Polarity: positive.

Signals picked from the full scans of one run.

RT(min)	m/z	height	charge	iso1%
7.68	113.014	2.4e1	-	-
7.69	135.928	2.8e1	-	-
7.70	114.959	4.2e1	-	-
7.70	174.953	2.9e1	-	-
7.73	142.986	4.1e1	-	-
7.73	313.904	2.4e1	-	-
7.75	186.973	7.4e1	-	-
7.75	141.983	3.4e1	-	-
7.76	313.893	2.5e1	-	-
7.80	174.956	2.5e1	-	-
7.81	154.964	5.7e1	-	-
7.81	114.956	3.9e1	-	-
7.81	133.931	3.1e1	-	-
7.86	133.974	4.5e1	-	-
7.86	126.966	2.8e1	-	-
7.86	243.878	2.5e1	-	-
7.87	142.988	4.2e1	-	-
7.87	156.988	3.1e1	-	-
7.88	178.989	5.0e1	-	-
7.88	114.960	4.2e1	-	-
7.88	124.961	2.9e1	-	-
7.89	154.965	6.7e1	-	-
7.91	140.993	8.6e1	-	-
7.91	141.955	5.6e1	-	-
7.91	114.955	3.2e1	-	-
7.91	133.932	2.7e1	-	-
7.92	108.514	2.9e1	-	-
7.93	158.958	6.9e1	-	-
7.93	177.052	5.6e1	-	-
7.94	174.955	2.7e1	-	-
7.94	176.948	2.4e1	-	-
7.97	186.978	6.1e1	-	-
7.99	149.022	4.8e1	-	-
7.99	523.103	3.1e1	-	-
8.00	521.105	6.9e1	-	-
8.00	410.978	2.3e1	-	-
8.01	108.963	2.7e1	-	-
8.01	126.970	2.4e1	-	-
8.01	317.045	2.4e1	-	-
8.02	408.982	5.4e1	-	-
8.02	114.956	3.3e1	-	-
8.02	243.879	2.6e1	-	-
8.03	521.112	7.6e1	-	-
8.03	297.078	3.6e1	-	-
8.03	100.961	3.2e1	-	-
8.03	523.111	2.5e1	-	-
8.03	158.000	2.5e1	-	-
8.04	135.926	2.5e1	-	-
8.05	482.214	2.4e1	-	-
8.06	187.924	3.0e1	-	-
8.06	410.980	2.7e1	-	-
8.06	335.052	2.5e1	-	-
8.08	141.958	5.1e1	-	-
8.08	112.515	2.3e1	-	-
8.09	297.081	3.1e1	-	-
8.09	128.950	2.7e1	-	-
8.10	135.969	2.5e1	-	-
8.11	101.008	9.3e1	-	-
8.11	133.973	3.6e1	-	-
8.12	100.956	3.2e1	-	-
8.12	114.959	3.1e1	-	-
8.13	112.518	2.8e1	-	-
8.13	116.967	2.5e1	-	-
8.13	153.957	2.4e1	-	-
8.14	141.982	3.2e1	-	-
8.15	156.986	2.9e1	-	-
8.16	133.974	5.3e1	-	-
8.16	443.260	3.6e1	-	-
8.16	174.955	3.0e1	-	-
8.17	186.978	7.9e1	-	-
8.18	128.954	2.4e1	-	-
8.18	671.275	2.3e1	-	-
8.19	187.922	2.7e1	-	-
8.22	228.191	5.6e1	-	-
8.22	100.958	3.6e1	-	-
8.22	135.929	2.7e1	-	-
8.23	228.194	5.4e1	-	-
8.23	177.054	5.0e1	-	-
8.23	142.988	4.7e1	-	-
8.24	113.964	5.7e1	-	-
8.24	133.930	3.6e1	-	-
8.24	187.925	2.5e1	-	-
8.24	184.923	2.4e1	-	-
8.25	141.957	4.7e1	-	-
8.25	119.958	2.8e1	-	-
8.25	106.906	2.6e1	-	-
8.25	153.956	2.4e1	-	-
8.26	178.990	6.2e1	-	-
8.26	156.989	2.7e1	-	-
8.27	158.151	2.9e1	-	-
8.28	140.993	9.0e1	-	-
8.30	181.120	5.4e1	1	11
8.32	135.926	2.5e1	-	-
8.33	125.963	6.1e1	-	-
8.34	235.096	3.3e1	-	-
8.35	102.094	2.7e1	-	-
8.35	126.964	2.7e1	-	-
8.37	102.127	2.4e1	-	-
8.38	281.168	5.3e1	-	-
8.38	313.899	2.7e1	-	-
8.39	186.977	7.2e1	-	-
8.39	174.957	2.5e1	-	-
8.40	141.955	5.9e1	-	-
8.41	297.078	3.0e1	-	-
8.41	141.982	2.6e1	-	-
8.41	182.962	6.0e1	-	-
8.43	142.991	3.6e1	-	-
8.44	156.988	3.1e1	-	-
8.46	177.055	4.5e1	-	-
8.46	699.311	2.7e1	1	30
8.47	149.024	5.4e1	-	-
8.47	174.957	2.8e1	-	-
8.48	140.953	9.7e1	-	-
8.49	187.923	4.1e1	-	-
8.50	139.986	7.2e1	-	-
8.50	184.921	2.4e1	-	-
8.51	137.963	7.0e1	-	-
8.52	112.516	3.5e1	-	-
8.52	113.012	2.4e1	-	-
8.53	243.878	3.2e1	-	-
8.53	265.101	2.3e1	-	-
8.54	125.964	5.8e1	-	-
8.54	141.954	4.6e1	-	-
8.57	135.971	2.6e1	-	-
8.58	236.162	2.7e1	-	-
8.60	186.974	7.2e1	-	-
8.60	128.952	2.3e1	-	-
8.61	220.167	7.5e1	-	-
8.61	133.973	3.7e1	-	-
8.62	101.070	3.4e1	-	-
8.63	149.021	4.6e1	-	-
8.63	114.961	3.2e1	-	-
8.65	220.164	6.7e1	-	-
8.65	100.957	3.2e1	-	-
8.65	108.906	2.5e1	-	-
8.69	140.991	9.0e1	-	-
8.70	178.990	4.3e1	-	-
8.70	124.961	2.7e1	-	-
8.72	119.956	2.4e1	-	-
8.74	101.965	7.1e1	-	-
8.74	113.962	4.6e1	-	-
8.74	174.956	3.0e1	-	-
8.74	141.984	4.4e1	-	-
8.75	201.972	2.4e1	-	-
8.76	297.082	2.7e1	-	-
8.78	288.286	6.3e1	-	-
8.78	101.067	3.3e1	-	-
8.79	140.994	8.4e1	-	-
8.79	133.931	3.9e1	-	-
8.80	178.988	5.3e1	-	-
8.83	119.960	2.7e1	-	-
8.85	149.931	9.2e1	-	-
8.86	288.282	3.5e1	-	-
8.87	142.987	3.6e1	-	-
8.90	174.955	3.4e1	-	-
8.91	391.282	2.3e1	-	-
8.94	178.056	2.4e1	-	-
8.96	139.988	6.5e1	-	-
8.96	187.924	2.8e1	-	-
8.97	176.952	2.5e1	-	-
8.97	108.960	2.4e1	-	-
8.98	243.881	4.9e1	-	-
8.98	156.989	3.3e1	-	-
8.98	124.963	2.6e1	-	-
8.99	141.984	3.2e1	-	-
9.00	114.956	4.0e1	-	-
9.00	102.091	2.5e1	-	-
9.00	126.963	2.5e1	-	-
9.01	289.287	2.6e1	-	-
9.01	313.900	2.6e1	-	-
9.01	245.875	2.4e1	-	-
9.02	113.963	4.7e1	-	-
9.02	187.926	3.0e1	-	-
9.02	119.956	2.8e1	-	-
9.03	149.022	1.0e2	-	-
9.04	289.291	2.9e1	-	-
9.04	297.077	2.3e1	-	-
9.06	186.974	6.2e1	-	-
9.06	178.988	4.7e1	-	-
9.06	133.975	4.6e1	-	-
9.06	100.959	4.0e1	-	-
9.06	391.276	2.8e1	-	-
9.06	184.925	2.4e1	-	-
9.07	481.657	5.2e1	1	39
9.07	106.907	2.5e1	-	-
9.08	141.955	5.1e1	-	-
9.09	140.950	9.5e1	-	-
9.09	113.965	4.6e1	-	-
9.09	482.160	3.5e1	2	58
9.10	139.987	6.7e1	-	-
9.11	297.074	3.2e1	-	-
9.12	108.906	2.4e1	-	-
9.13	178.053	2.3e1	-	-
9.15	139.985	7.3e1	-	-
9.15	243.880	4.5e1	-	-
9.16	186.977	7.1e1	-	-
9.16	102.128	2.9e1	-	-
9.16	245.879	2.6e1	-	-
9.17	101.070	4.8e1	-	-
9.18	102.090	2.5e1	-	-
9.18	119.959	2.4e1	-	-
9.19	100.957	3.8e1	-	-
9.20	140.995	6.1e1	-	-
9.22	114.959	3.7e1	-	-
9.22	277.174	2.6e1	-	-
9.25	297.080	2.9e1	-	-
9.26	142.989	4.5e1	-	-
9.27	102.506	3.4e1	-	-
9.27	185.922	2.4e1	-	-
9.28	158.959	5.1e1	-	-
9.28	174.955	2.7e1	-	-
9.29	245.873	2.7e1	-	-
9.31	391.275	2.5e1	-	-
9.32	186.980	7.0e1	-	-
9.34	158.961	5.0e1	-	-
9.34	140.995	6.9e1	-	-
9.34	133.930	3.4e1	-	-
9.34	297.075	3.0e1	-	-
9.36	113.963	4.9e1	-	-
9.36	156.989	2.6e1	-	-
9.37	142.985	4.0e1	-	-
9.37	114.955	3.4e1	-	-
9.37	106.905	2.8e1	-	-
9.39	288.287	4.2e1	-	-
9.39	313.900	2.7e1	-	-
9.40	125.964	5.6e1	-	-
9.40	288.282	4.6e1	-	-
9.41	113.013	3.2e1	-	-
9.41	112.515	3.2e1	-	-
9.42	154.967	5.5e1	-	-
9.42	142.990	4.2e1	-	-
9.45	119.957	3.1e1	-	-
9.48	186.977	6.7e1	-	-
9.48	135.926	2.8e1	-	-
9.49	243.882	5.8e1	1	16
9.49	153.958	2.6e1	-	-
9.52	142.986	3.6e1	-	-
9.53	124.961	2.5e1	-	-
9.59	174.957	3.3e1	-	-
9.60	141.956	4.6e1	-	-
9.60	621.267	2.7e1	-	-
9.60	114.074	2.7e1	-	-
9.60	126.966	2.5e1	-	-
9.61	140.953	7.2e1	-	-
9.61	621.258	2.4e1	-	-
9.62	245.876	3.3e1	-	-
9.63	186.976	6.2e1	-	-
9.64	149.020	4.3e1	-	-
9.65	281.050	2.4e1	-	-
9.69	140.951	7.0e1	-	-
9.69	187.922	3.1e1	-	-
9.71	243.881	5.8e1	-	-
9.72	191.175	5.5e1	-	-
9.72	108.907	2.7e1	-	-
9.74	187.927	2.4e1	-	-
9.75	622.267	2.7e1	1	47
9.77	137.964	5.8e1	-	-
9.78	149.932	9.1e1	-	-
9.78	153.126	5.0e1	-	-
9.78	243.882	6.7e1	-	-
9.78	210.189	5.6e1	-	-
9.78	141.952	4.2e1	-	-
9.78	245.878	3.6e1	-	-
9.78	297.076	2.6e1	-	-
9.78	129.127	2.6e1	-	-
9.79	186.979	7.8e1	-	-
9.80	113.014	3.6e1	-	-
9.81	154.965	5.5e1	-	-
9.82	316.281	6.8e1	-	-
9.82	177.052	6.3e1	-	-
9.83	106.906	2.6e1	-	-
9.83	156.987	3.0e1	-	-
9.83	223.984	2.6e1	-	-
9.84	100.961	3.2e1	-	-
9.84	102.125	2.4e1	-	-
9.85	133.974	5.8e1	-	-
9.85	250.213	2.7e1	-	-
9.86	119.957	2.9e1	-	-
9.87	133.928	3.2e1	-	-
9.87	141.980	3.2e1	-	-
9.89	318.296	9.4e1	-	-
9.91	621.265	3.1e1	-	-
9.92	223.986	2.6e1	-	-
9.93	142.988	4.5e1	-	-
9.94	100.957	3.5e1	-	-
9.94	297.083	2.9e1	-	-
9.96	177.050	6.5e1	-	-
9.97	187.922	3.0e1	-	-
9.99	140.992	8.8e1	-	-
9.99	243.879	6.9e1	-	-
9.99	210.191	3.2e1	-	-
9.99	102.128	2.5e1	-	-
10.00	177.054	6.5e1	-	-
10.00	191.177	7.6e1	-	-
10.00	245.879	4.1e1	-	-
10.00	153.127	2.6e1	-	-
10.01	139.984	7.2e1	-	-
10.01	191.174	5.3e1	-	-
10.01	415.206	5.0e1	-	-
10.01	135.115	4.6e1	-	-
10.02	111.117	6.0e1	-	-
10.03	114.957	3.4e1	-	-
10.04	178.989	4.5e1	-	-
10.04	100.959	3.5e1	-	-
10.04	156.985	2.6e1	-	-
10.05	337.231	5.2e1	-	-
10.05	254.211	2.9e1	-	-
10.05	187.920	2.9e1	-	-
10.05	111.518	6.1e1	-	-
10.06	101.072	4.1e1	-	-
10.06	187.925	2.5e1	-	-
10.07	621.260	2.7e1	-	-
10.10	177.051	6.0e1	-	-
10.10	154.967	5.0e1	-	-
10.10	158.960	4.9e1	-	-
10.10	174.957	3.3e1	-	-
10.11	186.977	5.9e1	-	-
10.11	245.876	2.8e1	-	-
10.13	318.296	5.5e1	-	-
10.13	297.081	3.5e1	-	-
10.15	141.954	4.1e1	-	-
10.16	177.053	6.1e1	-	-
10.16	178.988	4.1e1	-	-
10.16	158.961	3.3e1	-	-
10.17	140.990	9.4e1	-	-
10.17	137.961	4.6e1	-	-
10.18	186.980	6.8e1	-	-
10.18	142.986	4.7e1	-	-
10.18	316.316	3.4e1	1	22
10.19	140.993	6.6e1	-	-
10.20	297.084	3.6e1	-	-
10.20	519.318	2.4e1	-	-
10.21	476.269	4.9e1	-	-
10.22	518.320	5.7e1	-	-
10.22	141.984	3.5e1	-	-
10.23	156.985	3.0e1	-	-
10.24	186.976	6.8e1	-	-
10.25	191.178	4.8e1	-	-
10.26	213.147	6.0e1	-	-
10.26	154.963	5.4e1	-	-
10.26	153.961	2.4e1	-	-
10.26	353.203	2.4e1	-	-
10.27	153.956	2.5e1	-	-
10.27	185.921	2.5e1	-	-
10.27	125.965	4.2e1	-	-
10.27	191.175	3.8e1	-	-
10.27	176.954	2.3e1	-	-
10.29	181.119	4.1e1	-	-
10.29	119.960	2.4e1	-	-
10.30	140.988	9.5e1	-	-
10.30	142.990	4.0e1	-	-
10.31	313.899	2.6e1	-	-
10.32	213.143	5.0e1	-	-
10.32	297.079	2.5e1	-	-
10.34	174.959	2.8e1	-	-
10.35	140.993	8.7e1	-	-
10.36	253.214	5.9e1	-	-
10.36	114.953	2.7e1	-	-
10.36	349.125	2.7e1	-	-
10.37	186.978	7.4e1	-	-
10.37	158.963	4.0e1	-	-
10.37	367.138	2.3e1	-	-
10.38	293.205	7.0e1	-	-
10.38	119.959	2.8e1	-	-
10.38	135.927	2.6e1	-	-
10.38	415.203	2.4e1	-	-
10.39	476.267	7.1e1	-	-
10.40	213.146	4.7e1	-	-
10.40	156.987	2.9e1	-	-
10.42	181.117	3.7e1	-	-
10.42	100.958	3.5e1	-	-
10.43	133.932	3.0e1	-	-
10.43	154.966	5.2e1	-	-
10.45	141.978	3.3e1	-	-
10.46	186.979	7.0e1	-	-
10.46	349.128	3.2e1	-	-
10.46	174.959	2.5e1	-	-
10.47	297.077	2.8e1	-	-
10.48	519.322	4.3e1	-	-
10.49	137.963	4.8e1	-	-
10.49	140.949	4.5e1	-	-
10.50	245.876	4.4e1	-	-
10.51	293.207	5.3e1	-	-
10.51	125.966	3.7e1	-	-
10.53	100.955	3.8e1	-	-
10.53	297.083	2.7e1	-	-
10.54	106.907	2.7e1	-	-
10.54	140.953	6.1e1	-	-
10.55	114.955	3.8e1	-	-
10.55	158.960	3.7e1	-	-
10.55	316.314	3.3e1	-	-
10.55	141.987	2.7e1	-	-
10.55	185.922	2.5e1	-	-
10.55	349.121	2.4e1	-	-
10.56	186.978	7.7e1	-	-
10.56	181.120	3.6e1	-	-
10.56	391.279	3.0e1	-	-
10.58	243.878	8.0e1	-	-
10.58	359.231	2.4e1	-	-
10.59	177.052	6.3e1	-	-
